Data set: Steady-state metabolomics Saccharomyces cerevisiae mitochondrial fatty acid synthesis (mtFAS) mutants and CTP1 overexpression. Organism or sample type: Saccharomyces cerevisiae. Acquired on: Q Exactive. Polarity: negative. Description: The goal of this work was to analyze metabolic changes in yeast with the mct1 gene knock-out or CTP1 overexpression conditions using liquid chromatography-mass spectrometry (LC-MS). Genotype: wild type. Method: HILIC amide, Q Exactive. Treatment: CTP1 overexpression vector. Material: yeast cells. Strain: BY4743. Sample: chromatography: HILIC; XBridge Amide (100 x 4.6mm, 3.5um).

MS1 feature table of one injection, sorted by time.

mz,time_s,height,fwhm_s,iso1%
227.069,94,3.4e6,2,-
218.068,94,3.3e6,2,-
253.121,94,3.1e6,1,-
166.062,94,3.1e6,13,-
136.016,94,3.0e6,2,-
268.095,94,3.0e6,2,-
93.021,94,3.0e6,1,-
82.041,95,9.9e6,2,-
81.046,95,8.3e6,11,-
108.021,95,6.3e6,11,-
117.021,95,6.1e6,2,-
123.020,95,4.6e6,7,-
118.005,95,4.4e6,2,-
82.030,95,6.2e6,2,-
94.041,95,3.4e6,5,-
126.905,95,9.2e6,1,-
82.041,97,1.0e7,1,-
131.041,98,3.9e6,5,-
211.074,98,1.2e7,2,9
120.021,98,8.7e6,25,-
170.047,98,8.4e6,11,-
201.090,98,6.5e6,5,-
181.052,98,6.1e6,2,-
146.047,98,6.1e6,2,-
135.020,98,4.6e6,6,-
197.058,98,4.1e6,4,-
149.036,98,3.7e6,4,-
154.041,98,3.3e6,2,-
151.099,98,3.3e6,4,-
171.032,98,3.0e6,6,-
119.045,98,3.0e6,15,-
82.030,99,8.8e6,4,-
107.026,100,1.5e7,34,-
173.047,100,1.5e7,13,-
184.063,100,1.4e7,4,12
183.068,100,1.3e7,7,14
210.079,100,1.2e7,13,-
82.041,100,1.2e7,2,-
196.063,100,1.2e7,11,-
174.079,100,1.1e7,4,-
202.074,100,1.0e7,2,-
160.052,100,1.0e7,22,-
169.052,100,1.0e7,16,-
147.032,100,9.9e6,25,-
142.041,100,9.6e6,17,-
212.094,100,9.4e6,4,-
252.100,100,9.0e6,2,-
162.079,100,8.6e6,2,-
182.047,100,8.5e6,2,-
82.030,100,8.0e6,1,-
223.074,100,7.8e6,1,-
107.038,100,7.1e6,1,-
158.073,100,7.0e6,4,-
134.060,100,6.2e6,2,-
199.074,100,5.6e6,4,-
204.089,100,5.2e6,4,-
205.073,100,5.1e6,21,-
195.068,100,4.9e6,4,-
264.100,100,4.9e6,5,-
121.028,100,4.5e6,18,-
102.010,100,3.5e6,6,-
215.069,100,3.2e6,4,-
276.100,100,3.1e6,2,-
250.145,100,1.3e7,1,-
119.025,100,1.1e7,46,-
133.041,100,1.0e7,22,-
275.095,100,6.7e6,1,-
135.068,100,6.4e6,1,-
119.062,100,6.1e6,9,-
187.074,100,5.5e6,4,-
266.116,100,5.0e6,4,-
172.052,100,4.7e6,2,-
119.037,100,3.8e6,4,-
257.116,100,3.4e6,5,-
186.042,100,3.2e6,6,-
176.094,100,3.1e6,4,-
136.016,100,3.0e6,4,-
223.029,101,1.5e7,1,-
250.145,101,1.4e7,1,-
239.129,101,1.4e7,1,-
165.041,101,1.0e7,1,-
275.095,101,6.8e6,1,-
91.022,101,5.1e6,1,-
82.030,102,4.4e6,1,-
267.100,102,3.9e6,6,-
695.313,103,1.4e7,2,37
915.600,103,8.8e6,2,54
681.297,103,8.6e6,2,37
473.283,103,3.4e6,3,-
679.322,103,3.1e6,1,-
678.297,103,6.6e6,2,35
379.216,104,3.9e6,2,-
224.028,104,6.6e6,1,-
313.079,104,6.5e6,2,-
250.145,104,6.5e6,1,-
199.007,104,6.3e6,2,-
149.010,104,6.0e6,3,-
297.047,104,5.9e6,1,-
225.025,104,5.6e6,3,-
239.129,104,5.0e6,2,-
126.905,104,4.0e6,4,-
275.095,104,3.5e6,2,-
89.015,104,1.2e7,23,-
82.041,104,1.0e7,1,-
159.032,104,8.3e6,17,-
82.030,104,7.4e6,3,-
200.058,104,7.3e6,8,-
106.045,104,4.0e6,3,-
155.037,105,1.0e7,3,-
143.037,105,8.9e6,6,-
158.047,105,8.8e6,9,-
238.085,105,4.5e6,6,-
132.021,105,4.4e6,7,-
158.056,105,3.4e6,3,-
94.041,105,3.9e6,4,-
443.248,106,1.4e7,1,24
124.992,106,1.2e7,3,-
447.064,106,1.1e7,1,37
225.008,106,9.3e6,2,-
313.079,106,8.4e6,1,-
695.313,106,7.3e6,2,-
297.047,106,7.2e6,3,-
507.031,106,3.7e6,3,-
279.111,106,3.2e6,4,-
293.127,106,3.1e6,1,-
82.030,107,5.1e6,1,-
234.158,107,4.8e6,3,-
313.217,107,3.0e6,2,-
277.144,107,3.8e6,3,-
221.155,108,8.2e6,3,18
220.147,108,3.3e6,5,-
141.021,108,7.4e6,1,-
140.026,108,5.5e6,1,-
144.021,108,5.0e6,8,-
114.010,108,3.2e6,1,-
351.185,109,1.3e7,1,-
82.030,109,6.1e6,2,-
279.233,109,4.4e6,4,-
91.022,110,1.3e7,2,-
313.078,110,5.1e6,2,-
82.030,110,4.8e6,1,-
433.155,110,1.3e7,1,25
124.992,110,1.3e7,1,-
110.958,110,1.1e7,2,-
417.322,110,7.9e6,2,33
110.976,110,6.6e6,1,-
285.207,111,8.1e6,4,-
267.197,111,7.6e6,4,-
318.255,111,4.9e6,2,-
240.059,111,4.1e6,3,-
301.166,111,3.9e6,4,-
628.470,111,3.9e6,4,62
292.228,111,3.6e6,4,-
294.244,111,3.1e6,3,-
224.028,111,9.8e6,4,-
82.041,112,6.1e6,1,-
99.020,112,4.8e6,41,-
171.103,112,3.9e6,4,-
110.958,112,5.2e6,2,-
124.992,112,4.6e6,3,-
255.224,112,1.1e7,4,-
283.191,112,4.7e6,4,-
253.204,113,8.3e6,4,19
279.124,113,3.1e6,3,-
241.217,113,4.3e6,4,-
299.026,113,1.0e7,2,-
641.406,113,8.2e6,3,50
335.153,113,5.7e6,2,50
239.202,113,4.2e6,2,-
213.186,113,3.4e6,4,-
477.182,113,3.0e6,2,-
671.313,114,7.8e6,1,-
433.012,114,4.7e6,3,-
445.187,114,3.1e6,4,-
389.291,114,3.1e6,3,-
513.122,114,9.2e6,2,-
549.076,114,9.0e6,2,-
351.185,114,1.3e7,1,16
298.247,114,1.1e7,4,-
432.289,114,8.2e6,2,19
150.068,114,8.1e6,2,-
82.041,114,7.6e6,2,-
403.139,114,7.3e6,1,-
401.142,114,6.8e6,2,-
367.181,114,6.6e6,3,23
82.030,114,6.3e6,2,-
190.074,114,5.9e6,2,-
379.216,114,4.9e6,2,-
286.185,114,4.7e6,2,-
365.166,114,4.6e6,2,-
409.069,114,4.5e6,2,-
234.001,114,4.4e6,1,-
162.031,114,4.2e6,3,-
134.060,114,4.2e6,2,-
407.072,114,4.1e6,2,-
264.100,114,4.0e6,2,-
437.100,114,3.7e6,3,-
165.056,114,3.6e6,4,-
421.156,114,3.5e6,1,-
229.084,114,3.3e6,4,-
